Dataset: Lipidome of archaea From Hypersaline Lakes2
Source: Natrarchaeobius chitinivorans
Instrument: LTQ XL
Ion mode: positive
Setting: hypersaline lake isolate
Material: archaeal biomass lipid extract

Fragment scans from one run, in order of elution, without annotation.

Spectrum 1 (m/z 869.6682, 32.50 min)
Mz: [217.1185,235.1081,291.2358,338.3453,339.3652,357.3904,435.3715,515.3448,516.3907,571.4243,572.4916,589.4617,590.5376,851.8574]
intensity: [94,715,93,112,78,226,374,342,84,1000,168,586,161,141]

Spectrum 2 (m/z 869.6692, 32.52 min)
Mz: [217.0961,234.9853,291.0902,355.2922,435.5104,515.3913,571.4041,589.4374,654.7994]
intensity: [162,399,113,42,330,145,1000,371,47]

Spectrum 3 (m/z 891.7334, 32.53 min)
Mz: [257.1231,457.5169,458.5117,593.5145,611.4340,612.3185,675.9349,676.9777,737.7101,889.7753]
intensity: [944,652,89,315,457,94,1000,175,61,125]

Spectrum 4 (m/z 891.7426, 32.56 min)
Mz: [257.0693,457.4044,458.4053,593.4149,610.3415,611.5314,612.5096,675.6699,676.7548,737.8054,889.6018]
intensity: [844,569,207,266,61,691,76,1000,256,135,168]

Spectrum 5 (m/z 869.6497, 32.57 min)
Mz: [183.1652,197.1929,217.0048,235.1255,236.8123,435.5068,515.4576,516.4920,571.4199,572.5096,589.4971,590.2982,635.8432,851.8416]
intensity: [52,91,73,562,52,307,323,71,1000,88,544,68,41,143]

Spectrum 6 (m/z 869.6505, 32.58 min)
Mz: [217.1287,234.9800,337.3886,339.3320,357.2307,435.4789,515.4329,571.4666,572.3106,589.3538,590.4937,851.9977]
intensity: [174,651,520,83,242,382,269,1000,109,470,168,40]

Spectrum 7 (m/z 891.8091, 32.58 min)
Mz: [257.0875,258.2324,593.4332,594.4697,611.3290,612.6290,658.8905,675.8234,676.9777,677.8308,737.5742,757.8185]
intensity: [996,71,160,94,439,127,63,1000,304,70,174,57]

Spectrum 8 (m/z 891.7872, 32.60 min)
Mz: [239.0628,257.0851,457.4226,458.3905,593.5009,611.4808,675.8326,676.7749,677.7760,737.8679,889.9077]
intensity: [54,1000,852,146,443,554,729,304,51,69,221]

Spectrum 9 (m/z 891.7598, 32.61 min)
Mz: [257.0634,331.2249,457.5273,593.3890,611.4368,612.5416,675.8364,676.8977,737.8058,889.8388,891.7567]
intensity: [120,6,64,25,68,12,78,28,14,11,1000]

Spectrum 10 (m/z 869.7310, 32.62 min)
Mz: [183.1192,217.1303,235.0621,435.5027,436.4304,515.4620,571.4460,588.8481,589.4641,590.4398,851.7772]
intensity: [63,89,373,367,47,307,1000,86,293,65,65]

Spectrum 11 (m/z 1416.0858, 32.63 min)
Mz: [891.8080,892.9033,983.8290,1045.7545,1137.7227,1138.9075]
intensity: [152,49,87,52,1000,290]

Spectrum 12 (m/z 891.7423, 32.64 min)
Mz: [257.1411,457.3448,593.5720,611.4353,612.5270,675.7315,676.7767,737.8264,889.7698,891.7534]
intensity: [158,77,40,74,34,64,35,10,26,1000]

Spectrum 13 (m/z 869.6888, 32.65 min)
Mz: [193.0736,217.1173,235.1046,277.2064,291.0070,320.2923,339.3745,355.3919,435.4504,436.1924,515.3209,571.4693,572.5651,589.3124,590.5143]
intensity: [51,280,882,40,51,51,134,40,575,56,382,1000,112,473,78]

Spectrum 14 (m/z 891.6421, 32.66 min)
Mz: [239.1455,256.9614,258.0116,457.4011,458.3914,593.4152,594.4609,611.3478,612.4774,675.8268,676.9170,737.5964,738.8821]
intensity: [48,1000,44,695,114,372,89,392,250,659,401,45,41]

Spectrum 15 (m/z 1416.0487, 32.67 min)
Mz: [891.7311,892.7853,983.8138,1045.8971,1137.8514,1138.8978]
intensity: [180,41,79,49,1000,261]

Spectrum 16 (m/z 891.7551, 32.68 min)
Mz: [256.9255,457.4794,458.3494,593.5578,595.0264,611.5637,612.4337,675.7338,676.7134,737.8458,889.7000]
intensity: [790,700,59,304,44,940,267,1000,170,149,293]

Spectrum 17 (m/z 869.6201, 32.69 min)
Mz: [197.2180,217.0691,235.0203,253.1450,319.1169,337.2975,339.3859,357.3664,435.4878,515.4747,571.3865,572.4810,589.4217,590.2286]
intensity: [63,171,536,47,96,488,89,178,582,137,1000,99,510,54]

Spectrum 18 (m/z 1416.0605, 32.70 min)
Mz: [609.3900,891.7107,983.7922,1045.8226,1137.8494,1138.8938]
intensity: [43,179,72,43,1000,280]

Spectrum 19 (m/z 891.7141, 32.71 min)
Mz: [257.0557,457.4622,458.4912,537.5233,593.5381,611.3831,612.5016,613.5936,673.9763,675.8362,676.8488,677.8170,737.6614,738.8482,891.7097]
intensity: [108,70,10,7,25,68,20,5,6,117,62,15,6,9,1000]

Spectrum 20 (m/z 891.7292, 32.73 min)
Mz: [256.9574,257.9518,457.4992,458.4721,593.4753,611.3794,612.4464,675.9370,676.8260,682.7231,737.6076,889.8694]
intensity: [1000,65,567,129,235,809,237,704,369,44,53,202]

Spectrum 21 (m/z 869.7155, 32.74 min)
Mz: [183.0017,193.1589,216.9928,235.1492,281.0167,338.8181,435.4307,515.3220,571.4891,572.6761,589.2780,590.2503]
intensity: [57,155,357,875,51,67,611,389,1000,85,653,52]

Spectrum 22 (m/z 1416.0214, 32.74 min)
Mz: [609.4589,891.6985,892.7612,983.8167,984.9117,1045.8406,1137.8423,1138.9443]
intensity: [55,236,76,72,40,81,1000,423]

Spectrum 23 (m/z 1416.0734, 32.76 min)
Mz: [609.4377,891.7980,983.8467,1045.8171,1137.7603,1138.7938]
intensity: [55,193,75,56,1000,296]

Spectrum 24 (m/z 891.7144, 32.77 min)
Mz: [257.1259,457.3989,458.1505,593.4786,594.4028,611.4432,612.5781,613.3671,675.7609,676.7117,737.7486,889.8188,891.7102]
intensity: [102,69,8,14,6,98,36,6,88,34,11,26,1000]

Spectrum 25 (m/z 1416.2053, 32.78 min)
Mz: [891.7650,892.8820,983.7687,1045.7615,1137.8254,1138.8607]
intensity: [164,45,83,60,1000,304]

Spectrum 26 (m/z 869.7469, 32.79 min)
Mz: [193.1106,217.0046,235.1230,291.2476,338.3297,339.4175,357.4016,435.3851,491.7768,515.4568,571.4202,572.4174,589.2607,590.5476,851.9146]
intensity: [126,108,741,81,92,149,214,672,44,646,1000,72,540,109,119]

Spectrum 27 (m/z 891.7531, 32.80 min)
Mz: [257.0642,457.4937,458.5572,537.5101,593.3752,594.4556,610.7433,611.5453,612.5189,613.6495,675.7819,676.9077,889.6375]
intensity: [867,837,277,63,162,170,241,1000,245,58,711,372,154]

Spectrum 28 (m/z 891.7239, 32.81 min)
Mz: [257.0991,334.1107,457.3629,458.5001,592.9771,593.5832,610.3229,611.5197,612.5103,613.1315,657.6161,675.7457,676.6402,889.7752]
intensity: [913,88,623,267,67,240,65,939,465,56,66,1000,209,122]

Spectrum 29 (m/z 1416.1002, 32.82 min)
Mz: [609.4506,891.7325,892.7950,983.8970,1045.7941,1137.7910,1138.7935]
intensity: [51,214,61,91,75,1000,381]

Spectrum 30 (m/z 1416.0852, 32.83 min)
Mz: [485.1310,891.7903,892.8708,983.7870,1045.8406,1137.8010,1138.8423]
intensity: [41,128,43,87,43,1000,288]

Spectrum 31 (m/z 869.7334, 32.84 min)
Mz: [195.2394,217.0670,235.0431,291.0443,338.2279,339.3221,355.0281,357.3687,515.3154,571.4572,572.4584,589.3754,590.4348]
intensity: [42,87,680,48,50,71,115,180,163,1000,183,376,116]

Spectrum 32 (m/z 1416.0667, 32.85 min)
Mz: [609.4194,891.6858,892.7499,983.8860,1045.8783,1137.7776,1138.8429]
intensity: [44,199,51,64,42,1000,364]

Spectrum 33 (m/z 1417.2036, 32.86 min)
Mz: [330.9825,609.4889,611.4274,765.3052,891.7607,892.6469,983.9736,984.7817,1045.8469,1046.8827,1137.7766,1138.8342,1139.9697]
intensity: [46,48,107,59,362,167,97,92,97,84,863,1000,298]

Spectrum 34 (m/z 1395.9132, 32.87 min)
Mz: [589.5278,743.4515,807.8106,808.6212,869.5938,870.7905,961.7243,962.9173,1023.7302,1024.9941,1097.7351,1098.9097,1115.7108,1116.6946,1117.7424,1377.1803,1378.1053]
intensity: [182,48,625,269,1000,313,106,63,126,49,145,148,591,817,218,145,134]

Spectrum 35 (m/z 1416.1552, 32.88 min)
Mz: [891.7278,892.7751,983.7234,1045.7998,1137.8209,1138.9043]
intensity: [221,74,71,68,1000,414]

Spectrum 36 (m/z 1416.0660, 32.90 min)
Mz: [485.1123,609.4459,891.7781,892.8574,983.8760,1045.7260,1137.7812,1138.7845]
intensity: [48,45,160,55,78,57,1000,363]

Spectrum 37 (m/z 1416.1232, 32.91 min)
Mz: [891.7435,892.7952,983.7770,1045.7656,1137.7482,1138.7827]
intensity: [188,58,86,53,1000,328]

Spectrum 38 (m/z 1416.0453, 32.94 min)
Mz: [891.8069,892.9135,983.7963,1045.7913,1137.7117,1138.8022,1398.1918]
intensity: [193,47,106,59,1000,358,43]

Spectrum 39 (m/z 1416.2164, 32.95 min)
Mz: [891.7272,892.7490,983.8224,1045.9019,1137.8533,1138.8525]
intensity: [177,49,73,48,1000,301]

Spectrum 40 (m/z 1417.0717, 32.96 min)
Mz: [331.1572,485.0913,609.3556,611.4354,891.7644,892.8240,983.8457,984.8834,1045.9027,1046.8960,1137.7981,1138.8015,1139.8682,1400.1774]
intensity: [41,44,58,70,232,150,104,104,57,48,674,1000,267,46]

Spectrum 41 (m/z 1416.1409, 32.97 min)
Mz: [891.8274,892.8557,983.9490,1045.7656,1137.8251,1138.8245]
intensity: [181,46,55,44,1000,281]

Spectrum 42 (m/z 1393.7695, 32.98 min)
Mz: [807.8759,869.6992,961.6680,1023.7159,1097.7933,1115.0995,1115.8301,1116.8855]
intensity: [286,321,172,83,117,83,1000,73]

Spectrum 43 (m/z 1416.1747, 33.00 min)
Mz: [609.4661,891.7262,892.8591,983.7297,984.8047,1045.8540,1137.8375,1138.8287]
intensity: [48,190,72,94,48,66,1000,425]

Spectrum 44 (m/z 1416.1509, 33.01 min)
Mz: [485.1684,891.7408,892.8121,983.7640,1045.8188,1137.8912,1138.8533]
intensity: [40,202,55,92,47,1000,354]

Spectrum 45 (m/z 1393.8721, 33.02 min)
Mz: [807.7531,869.7515,961.8826,1023.8013,1097.7874,1115.0697,1115.7834]
intensity: [170,235,81,85,78,151,1000]

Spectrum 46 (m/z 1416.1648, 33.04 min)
Mz: [331.1257,609.4236,891.7036,892.7379,983.7666,1045.8196,1137.8088,1138.8152]
intensity: [40,45,218,75,108,70,1000,503]

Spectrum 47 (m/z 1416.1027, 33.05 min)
Mz: [891.7084,983.7856,1045.8936,1137.8214,1138.7983]
intensity: [149,93,49,1000,291]

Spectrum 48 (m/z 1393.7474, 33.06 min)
Mz: [807.6852,869.6898,961.7927,1023.5947,1097.8086,1115.0295,1115.7360,1116.8101]
intensity: [231,495,111,61,134,186,1000,47]

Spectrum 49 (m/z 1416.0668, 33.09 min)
Mz: [891.7874,892.8446,983.7651,1137.7878,1138.8425]
intensity: [193,56,58,1000,305]

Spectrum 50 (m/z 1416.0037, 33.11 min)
Mz: [331.1381,891.7760,892.8646,983.8639,1045.7346,1137.7737,1138.7780,1398.0576]
intensity: [48,179,63,81,56,1000,419,40]

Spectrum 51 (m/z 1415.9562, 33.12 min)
Mz: [609.4840,891.7649,892.7771,983.8508,1045.7783,1135.5872,1137.8026,1138.8735]
intensity: [43,184,63,84,45,41,1000,377]

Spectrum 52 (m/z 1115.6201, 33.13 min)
Mz: [807.6763,808.8356,835.4667,869.7015,870.6326,943.5009,961.8040,1023.6883,1097.7593]
intensity: [1000,84,61,918,80,48,300,244,537]

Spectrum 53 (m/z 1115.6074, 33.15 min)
Mz: [309.1280,463.2406,589.2508,807.7106,808.6904,835.3463,869.7192,870.9194,961.8201,1023.1656,1023.7783,1097.6873,1098.6338]
intensity: [71,69,60,746,111,98,1000,98,223,101,147,352,78]

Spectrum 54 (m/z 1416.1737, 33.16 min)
Mz: [331.1027,891.8096,892.8467,983.8140,1045.7786,1137.8767,1138.8551]
intensity: [62,230,68,74,52,1000,411]

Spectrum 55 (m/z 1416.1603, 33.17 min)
Mz: [891.7950,892.7708,983.7954,1045.7328,1137.7811,1138.7524]
intensity: [166,45,72,44,1000,333]

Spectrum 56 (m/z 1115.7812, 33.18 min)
Mz: [589.4186,807.8143,808.7527,835.4286,869.5900,870.2823,870.9116,961.6846,962.9359,1023.7147,1097.7241,1098.9948]
intensity: [115,927,112,88,1000,88,54,312,50,245,493,81]

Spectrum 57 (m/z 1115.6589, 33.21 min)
Mz: [463.0867,807.7255,808.7904,835.4626,869.6094,870.7494,959.7248,961.6228,1023.8466,1024.9492,1079.5461,1097.7395,1098.8315]
intensity: [70,775,159,153,1000,97,43,286,289,44,46,502,99]

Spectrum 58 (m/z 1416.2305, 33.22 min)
Mz: [891.7120,892.8256,983.8276,1135.7961,1137.7708,1138.8110]
intensity: [175,59,88,60,1000,323]

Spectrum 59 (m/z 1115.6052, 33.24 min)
Mz: [463.2332,589.3823,807.7363,808.7446,835.4600,869.7218,870.8161,961.7693,962.9234,1023.6938,1079.6318,1097.8175,1098.7429]
intensity: [58,76,918,109,163,1000,122,271,46,146,42,374,65]

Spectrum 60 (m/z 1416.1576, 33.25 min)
Mz: [609.5065,891.7439,892.8481,983.7534,1045.8268,1137.8339,1138.8516]
intensity: [45,178,68,67,45,1000,303]

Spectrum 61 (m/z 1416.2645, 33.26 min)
Mz: [891.7185,892.7760,983.7897,1045.7764,1137.7845,1138.8621]
intensity: [197,94,77,68,1000,523]

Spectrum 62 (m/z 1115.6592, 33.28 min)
Mz: [589.4094,807.7554,808.7405,835.1845,869.6654,870.7599,961.6982,1023.6895,1024.8186,1079.8282,1097.6748,1098.8126]
intensity: [57,867,88,71,1000,108,257,211,46,43,355,40]

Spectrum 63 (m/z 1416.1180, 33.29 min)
Mz: [891.6880,892.7263,983.7694,1045.8795,1135.7026,1137.8469,1138.8433,1399.1736]
intensity: [156,60,78,46,56,1000,400,43]
